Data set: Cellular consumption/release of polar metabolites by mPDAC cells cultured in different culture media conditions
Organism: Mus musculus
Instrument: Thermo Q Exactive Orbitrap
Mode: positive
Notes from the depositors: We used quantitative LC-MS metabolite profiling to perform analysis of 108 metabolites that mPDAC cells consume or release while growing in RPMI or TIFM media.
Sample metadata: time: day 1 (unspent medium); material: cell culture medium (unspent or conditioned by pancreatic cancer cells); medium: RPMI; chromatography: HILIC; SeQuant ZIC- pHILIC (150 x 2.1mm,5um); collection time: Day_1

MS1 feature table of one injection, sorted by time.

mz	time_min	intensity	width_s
256.176	5.94	7.1e4	8
212.150	5.94	6.0e4	23
522.873	5.94	5.6e4	20
192.160	5.94	5.6e4	24
142.068	5.96	2.0e5	12
262.130	5.96	1.3e5	13
220.134	5.96	1.1e5	10
123.154	5.96	9.5e4	5
84.064	5.96	9.2e4	10
314.180	5.96	5.0e4	10
186.113	5.96	4.2e4	8
280.140	5.98	5.3e5	25
222.118	5.98	6.2e4	6
384.584	5.98	5.7e4	16
102.066	6.00	1.4e5	10
180.102	6.00	6.5e4	14
340.974	6.00	6.5e4	7
195.135	6.02	4.4e5	19
121.072	6.02	1.1e5	8
415.198	6.02	9.2e4	8
94.053	6.02	7.8e4	22
244.119	6.02	7.0e4	34
194.103	6.04	9.4e4	7
149.024	6.04	9.2e4	6
300.202	6.04	8.2e4	16
131.163	6.06	3.6e5	30
159.562	6.06	2.5e5	14
173.117	6.06	1.1e5	8
225.124	6.06	1.1e5	6
162.076	6.06	9.6e4	13
144.103	6.08	2.8e5	18
329.143	6.08	2.1e5	15
177.070	6.08	1.8e5	51
271.435	6.08	1.4e5	6
217.093	6.08	1.2e5	8
221.040	6.08	1.2e5	19
192.272	6.08	1.2e5	8
85.185	6.08	8.7e4	12
313.176	6.10	3.7e5	44
214.100	6.10	3.4e5	20
